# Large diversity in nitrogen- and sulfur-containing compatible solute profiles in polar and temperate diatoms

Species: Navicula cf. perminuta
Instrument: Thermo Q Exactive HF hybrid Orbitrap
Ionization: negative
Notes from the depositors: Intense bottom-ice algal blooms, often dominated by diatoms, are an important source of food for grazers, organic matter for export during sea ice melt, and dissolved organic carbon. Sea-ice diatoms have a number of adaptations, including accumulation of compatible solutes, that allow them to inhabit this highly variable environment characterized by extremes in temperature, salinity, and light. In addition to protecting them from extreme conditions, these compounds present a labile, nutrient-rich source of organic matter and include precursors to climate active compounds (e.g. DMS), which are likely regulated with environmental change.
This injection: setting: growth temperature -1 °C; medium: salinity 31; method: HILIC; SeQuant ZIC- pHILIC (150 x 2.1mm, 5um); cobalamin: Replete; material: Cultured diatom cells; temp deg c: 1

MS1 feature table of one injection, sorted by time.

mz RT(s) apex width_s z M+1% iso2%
370.955 519 4.4e4 10 - - -
194.804 520 4.9e4 11 - - -
150.041 521 1.6e5 12 - - -
143.107 521 6.6e4 24 - - -
98.973 522 4.8e4 17 - - -
233.154 523 6.1e4 14 - - -
61.001 524 3.8e5 8 - - -
60.979 524 8.5e4 16 - - -
210.931 524 7.5e4 14 - - -
138.066 525 6.7e4 17 - - -
154.899 526 1.6e5 7 - - -
60.957 527 1.0e5 25 - - -
227.440 527 1.0e5 22 - - -
61.004 527 9.4e4 8 - - -
346.872 527 7.1e4 21 - - -
201.113 527 5.8e4 7 - - -
119.024 527 5.1e4 11 - - -
177.077 528 7.0e4 8 - - -
90.009 528 6.4e4 15 - - -
87.044 528 6.0e4 13 - - -
325.185 528 5.6e4 6 - - -
65.013 529 2.7e5 7 - - -
136.051 529 1.8e5 13 - - -
163.062 529 1.8e5 14 - - -
66.009 529 1.1e5 6 - - -
144.056 529 1.1e5 9 - - -
123.055 529 7.1e4 12 - - -
189.078 530 8.7e4 5 - - -
173.046 530 7.6e4 11 - - -
175.062 530 7.1e4 9 - - -
190.073 530 6.4e4 7 - - -
129.018 531 2.0e5 49 - - -
107.043 531 2.0e5 7 - - -
114.019 531 8.4e4 10 - - -
89.013 531 6.1e4 9 - - -
159.001 531 1.2e5 45 - - -
108.019 531 1.1e5 13 - - -
81.045 531 1.0e5 9 - - -
61.004 531 9.6e4 16 - - -
121.040 531 8.0e4 5 - - -
137.891 532 4.7e4 6 - - -
154.965 533 2.1e5 42 - - -
250.922 533 1.4e5 36 - - -
61.005 533 9.8e4 18 - - -
130.956 533 5.1e4 8 - - -
93.033 533 4.6e4 18 - - -
227.436 534 9.8e4 41 - - -
101.023 534 5.8e4 9 - - -
96.975 537 2.3e5 43 - - -
214.945 537 2.3e5 60 - - -
81.952 537 1.1e5 29 - - -
95.983 537 9.0e4 22 - - -
111.019 537 6.7e4 24 - - -
60.973 537 6.5e4 8 - - -
100.003 537 6.3e4 14 - - -
61.010 537 5.6e4 12 - - -
212.948 538 4.5e5 68 - - -
178.063 538 3.4e5 14 - - -
142.086 538 1.5e5 9 - - -
152.986 538 1.2e5 28 - - -
180.060 538 1.2e5 12 - - -
126.902 538 4.4e4 7 - - -
130.888 539 5.3e5 47 - - -
257.097 539 9.3e4 10 - - -
213.073 539 8.1e4 13 - - -
96.984 539 6.5e4 10 - - -
133.059 539 4.5e4 8 - - -
128.071 540 2.9e5 14 - - -
154.505 540 1.5e5 16 - - -
155.500 540 1.4e5 32 - - -
60.980 540 7.6e4 24 - - -
92.024 541 3.9e5 8 - - -
65.013 541 2.9e5 6 - - -
122.035 541 1.9e5 4 - - -
66.009 541 1.2e5 7 - - -
124.051 541 1.2e5 12 - - -
116.024 541 8.7e4 8 - - -
146.072 541 7.4e4 21 - - -
172.062 541 7.2e4 9 - - -
177.077 541 6.8e4 8 - - -
256.094 542 6.6e5 13 - - -
60.008 542 5.0e5 22 - - -
131.035 542 2.4e5 6 - - -
171.067 542 2.0e5 26 - - -
159.067 542 1.8e5 5 - - -
175.062 542 1.2e5 4 - - -
61.027 542 8.3e4 27 - - -
168.016 542 6.0e4 8 - - -
189.078 543 8.4e4 6 - - -
108.901 543 8.1e4 61 - - -
233.155 543 4.6e4 28 - - -
60.967 543 2.0e5 7 - - -
155.037 544 1.7e5 12 - - -
112.922 544 1.2e5 41 - - -
346.872 544 5.0e4 12 - - -
116.071 545 1.3e5 18 - - -
78.958 545 5.9e4 10 - - -
89.968 546 1.7e5 12 - - -
303.980 546 5.8e4 17 - - -
153.999 548 8.3e4 12 - - -
256.236 548 6.7e4 6 - - -
110.898 548 5.4e4 33 - - -
111.055 548 4.5e4 7 - - -
137.891 548 4.4e4 6 - - -
60.983 549 2.5e5 12 - - -
76.969 549 1.8e5 17 - - -
164.034 549 4.1e4 6 - - -
325.185 550 4.7e4 9 - - -
157.907 550 4.3e4 14 - - -
74.024 551 4.8e4 20 - - -
162.067 551 4.6e4 7 - - -
462.990 551 3.8e4 7 - - -
132.867 552 5.0e5 13 - - -
180.859 552 5.3e4 23 - - -
142.972 553 3.2e5 31 - - -
197.973 553 1.1e5 26 - - -
125.945 553 9.4e4 31 - - -
106.922 553 6.7e4 26 - - -
194.804 553 4.8e4 24 - - -
140.975 554 2.7e5 29 - - -
195.976 554 2.2e5 37 - - -
60.869 554 9.4e4 13 - - -
144.969 554 8.7e4 21 - - -
232.925 554 8.0e4 19 - - -
182.093 554 5.3e4 13 - - -
356.983 554 4.4e4 14 - - -
105.018 554 9.3e4 4 - - -
210.942 554 4.7e4 15 - - -
99.925 554 2.8e4 7 - - -
138.019 555 5.5e4 22 - - -
87.971 556 2.9e5 34 - - -
193.978 556 1.8e5 27 - - -
177.859 556 4.1e4 11 - - -
113.023 556 3.7e4 12 - - -
246.982 556 3.7e4 6 - - -
84.027 556 2.8e4 8 - - -
286.912 557 7.3e4 14 - - -
108.919 557 6.3e4 34 - - -
154.947 557 4.1e4 16 - - -
197.957 557 3.6e4 10 - - -
224.038 557 3.6e4 13 - - -
259.936 557 2.8e4 7 - - -
92.024 558 3.5e5 4 - - -
65.013 558 2.4e5 5 - - -
68.013 558 1.9e5 5 - - -
110.035 558 1.7e5 17 - - -
82.040 558 1.6e5 9 - - -
65.997 558 1.5e5 5 - - -
125.035 558 1.1e5 20 - - -
146.072 558 1.0e5 21 - - -
69.008 558 8.9e4 9 - - -
138.066 558 8.5e4 5 - - -
152.046 558 7.6e4 4 - - -
165.077 558 5.9e4 14 - - -
108.056 558 5.7e4 10 - - -
268.902 558 4.5e4 15 - - -
107.037 558 4.4e4 5 - - -
111.055 558 4.2e4 5 - - -
113.035 558 3.7e4 9 - - -
186.043 558 3.6e4 8 - - -
288.909 558 3.6e4 13 - - -
94.029 558 3.2e4 9 - - -
131.045 558 3.0e4 10 - - -
127.942 558 2.5e4 9 - - -
258.921 559 4.6e4 11 - - -
330.919 559 4.2e4 14 - - -
61.027 559 3.7e4 5 - - -
110.925 560 1.6e5 44 - - -
172.957 560 6.6e4 20 - - -
164.839 560 5.1e4 11 - - -
114.919 560 3.5e4 21 - - -
199.170 560 3.3e4 10 - - -
256.236 560 3.3e4 5 - - -
199.970 560 3.0e4 7 - - -
135.067 560 2.9e4 4 - - -
242.080 560 2.9e4 5 - - -
144.869 561 2.6e5 12 - - -
210.931 561 2.2e5 12 - - -
96.921 561 2.0e5 42 - - -
89.969 561 1.8e5 21 - - -
198.954 561 1.1e5 12 - - -
148.863 561 6.1e4 24 - - -
312.909 561 5.2e4 11 - - -
329.483 561 4.7e4 16 - - -
209.934 561 4.7e4 9 - - -
222.970 561 2.6e4 9 - - -
207.978 562 5.4e5 15 - - -
208.934 562 4.9e5 14 - - -
74.939 562 2.9e5 44 - - -
224.959 562 7.8e4 7 - - -
162.842 562 7.0e4 7 - - -
127.075 562 6.1e4 14 - - -
838.008 562 5.5e4 4 - - -
247.061 562 5.1e4 22 - - -
262.933 562 4.4e4 6 - - -
91.966 562 3.7e4 19 - - -
462.990 562 3.6e4 8 - - -
171.077 562 3.6e4 8 - - -
250.976 562 3.0e4 6 - - -
209.976 563 3.8e5 16 1 15 25
146.866 563 2.1e5 19 - - -
260.936 563 5.8e4 4 - - -
137.940 563 4.9e4 22 - - -
116.034 563 3.8e4 17 - - -
150.886 563 3.0e4 8 - - -
127.014 563 2.7e4 6 - - -
187.097 564 5.9e5 12 1 12 -
224.972 564 2.2e5 9 - - -
357.016 564 1.2e5 7 - - -
226.969 564 9.5e4 7 - - -
216.099 564 9.0e4 8 - - -
250.049 564 5.6e4 15 - - -
170.012 564 4.6e4 7 - - -
115.014 564 3.6e4 11 - - -
174.860 564 3.6e4 12 - - -
67.029 564 3.0e4 7 - - -
121.051 564 4.5e5 12 - - -
130.040 564 4.3e5 8 - - -
171.066 564 4.3e5 9 - - -
131.035 564 4.0e5 10 - - -
133.051 564 3.8e5 9 - - -
92.024 564 3.7e5 11 - - -
148.051 564 3.0e5 16 - - -
188.092 564 2.7e5 16 - - -
242.115 564 2.7e5 16 1 11 -
136.051 564 2.7e5 9 - - -
90.009 564 2.2e5 4 - - -
122.035 564 1.9e5 10 - - -
198.078 564 1.7e5 10 - - -
89.013 564 1.4e5 5 - - -
93.008 564 1.3e5 6 - - -
116.024 564 1.3e5 10 - - -
189.077 564 1.2e5 22 - - -
162.067 564 1.2e5 11 - - -
172.062 564 1.2e5 14 - - -
202.073 564 1.1e5 10 - - -
200.094 564 1.1e5 4 - - -
162.078 564 1.0e5 4 - - -
173.046 564 1.0e5 9 - - -
184.062 564 9.8e4 4 - - -
119.024 564 9.8e4 11 - - -
216.089 564 9.7e4 5 - - -
177.077 564 9.5e4 20 - - -
160.051 564 9.3e4 6 - - -
213.089 564 9.3e4 5 - - -
164.046 564 9.3e4 5 - - -
201.077 564 9.2e4 4 - - -
175.072 564 8.9e4 11 - - -
183.067 564 8.7e4 13 - - -
133.040 564 8.3e4 16 - - -
190.073 564 8.2e4 18 - - -
146.035 564 7.8e4 12 - - -
121.040 564 7.6e4 17 - - -
133.059 564 7.6e4 7 - - -
185.082 564 7.4e4 13 - - -
161.083 564 7.3e4 16 - - -
142.040 564 6.6e4 10 - - -
174.078 564 6.3e4 6 - - -
208.979 564 6.2e4 8 - - -
156.056 564 6.2e4 12 - - -
211.074 564 5.9e4 7 - - -
88.039 564 5.7e4 21 - - -
96.056 564 5.7e4 12 - - -
169.051 564 5.2e4 12 - - -
119.060 564 5.1e4 9 - - -
158.046 564 5.1e4 9 - - -
282.085 564 5.0e4 7 - - -
223.074 564 4.9e4 7 - - -
200.057 564 4.6e4 10 - - -
266.905 564 4.1e4 12 - - -
182.012 564 3.7e4 14 - - -
167.052 564 2.5e4 5 - - -
153.022 564 2.2e4 5 - - -
105.018 565 3.3e5 16 - - -
259.130 565 8.8e4 12 - - -
255.172 565 4.7e4 8 - - -
137.986 565 4.6e4 11 - - -
93.033 565 3.8e4 14 - - -
119.034 565 3.2e4 13 - - -
189.040 565 3.1e4 6 - - -
155.016 566 2.5e5 5 - - -
123.901 566 1.6e5 24 - - -
149.045 566 1.4e5 15 - - -
257.939 566 8.7e4 54 - - -
152.029 566 7.5e4 12 - - -
170.996 566 6.5e4 19 - - -
246.110 566 6.3e4 15 - - -
237.089 566 4.4e4 12 - - -
138.859 566 4.3e4 13 - - -
401.979 566 3.9e4 6 - - -
99.925 566 3.3e4 6 - - -
168.012 567 1.0e5 19 - - -
97.972 567 8.6e4 23 - - -
60.869 567 7.7e4 6 - - -
185.011 567 6.4e4 14 - - -
160.061 567 5.8e4 18 - - -
328.169 567 5.2e4 10 - - -
179.034 568 5.9e5 14 1 12 -
237.124 568 2.6e5 21 - - -
136.050 568 1.3e5 4 - - -
103.998 568 1.2e5 9 - - -
205.083 568 9.1e4 16 - - -
256.060 568 7.9e4 17 - - -
125.899 568 7.0e4 13 - - -
146.045 568 4.2e4 10 - - -
229.072 568 3.8e4 8 - - -
146.055 568 3.6e4 12 - - -
132.867 569 5.7e5 8 - - -
79.956 569 4.6e5 13 - - -
135.044 569 2.7e5 9 - - -
150.032 569 1.8e5 10 - - -
112.984 569 1.3e5 38 - - -
132.029 569 6.9e4 10 - - -
138.030 569 6.1e4 5 - - -
148.952 569 5.3e4 13 - - -
293.176 569 5.3e4 15 - - -
310.027 569 4.6e4 9 - - -
159.040 569 4.5e4 7 - - -
318.062 569 4.0e4 11 - - -
127.896 569 3.9e4 13 - - -
217.108 569 3.7e4 9 - - -
115.058 570 5.3e5 8 - - -
155.017 570 3.9e5 9 - - -
60.983 570 2.5e5 13 - - -
80.916 570 2.4e5 20 - - -
186.078 570 1.8e5 16 - - -
66.009 570 1.6e5 8 - - -
111.019 570 1.1e5 11 - - -
164.034 570 1.0e5 17 - - -
210.078 570 8.0e4 11 - - -
189.994 570 7.7e4 11 - - -
123.019 570 6.5e4 7 - - -
156.040 570 6.1e4 7 - - -
219.030 570 5.7e4 11 - - -
100.003 570 5.7e4 28 - - -
245.114 570 5.0e4 12 - - -
443.822 570 4.8e4 11 - - -
195.044 570 4.3e4 13 - - -
100.039 570 4.1e4 7 - - -
122.024 570 3.4e4 9 - - -
122.975 570 2.6e4 10 - - -
144.029 571 6.9e5 11 - - -
103.003 571 4.7e5 13 - - -
211.001 571 3.7e5 13 - - -
324.034 571 1.7e5 12 - - -
193.023 571 7.1e4 9 - - -
443.806 571 5.1e4 10 - - -
83.013 571 4.4e4 7 - - -
335.034 572 1.1e5 14 - - -
238.128 572 4.2e4 14 - - -
143.034 572 3.4e4 11 - - -
156.021 573 4.4e5 13 - - -
152.871 573 6.2e4 16 - - -
153.916 573 5.5e4 4 - - -
67.018 573 1.8e5 12 - - -
187.061 573 1.2e5 17 - - -
366.989 573 8.7e4 9 - - -
215.056 573 7.9e4 9 - - -
215.092 573 6.9e4 15 - - -
619.094 573 6.4e4 4 - - -
327.027 573 5.6e4 6 - - -
193.050 573 4.9e4 13 - - -
132.867 574 6.6e5 12 - - -
211.976 574 4.2e5 13 - - -
192.023 574 3.4e5 12 - - -
180.066 574 2.1e5 13 - - -
194.996 574 1.8e5 10 - - -
168.835 574 1.5e5 20 - - -
323.042 574 1.2e5 11 - - -
179.056 574 1.1e5 16 - - -
164.027 574 1.0e5 12 - - -
247.941 574 9.2e4 16 - - -
632.090 574 8.9e4 12 - - -
225.089 574 8.7e4 13 - - -
215.033 574 8.3e4 18 - - -
126.903 574 7.1e4 15 - - -
141.000 574 4.2e4 7 - - -
154.511 574 4.1e4 9 - - -
245.043 574 4.0e4 12 - - -
61.001 575 4.3e5 5 - - -
225.017 575 3.2e5 14 - - -
99.008 575 3.1e5 12 - - -
170.833 575 2.6e5 20 - - -
213.973 575 1.8e5 14 - - -
239.003 575 1.6e5 10 - - -
133.013 575 1.1e5 13 - - -
249.938 575 7.2e4 8 - - -
477.064 575 7.2e4 9 - - -
176.985 575 7.0e4 7 - - -
134.625 575 6.0e4 5 - - -
115.052 575 5.5e4 9 - - -
172.007 575 5.4e4 21 - - -
352.065 575 5.4e4 7 - - -
89.023 576 2.3e5 10 - - -
61.027 576 1.3e5 5 - - -
88.987 576 9.7e4 7 - - -
111.008 576 5.2e4 10 - - -
147.029 577 3.1e5 13 - - -
132.899 577 9.6e4 15 - - -
331.025 578 4.8e5 12 - - -
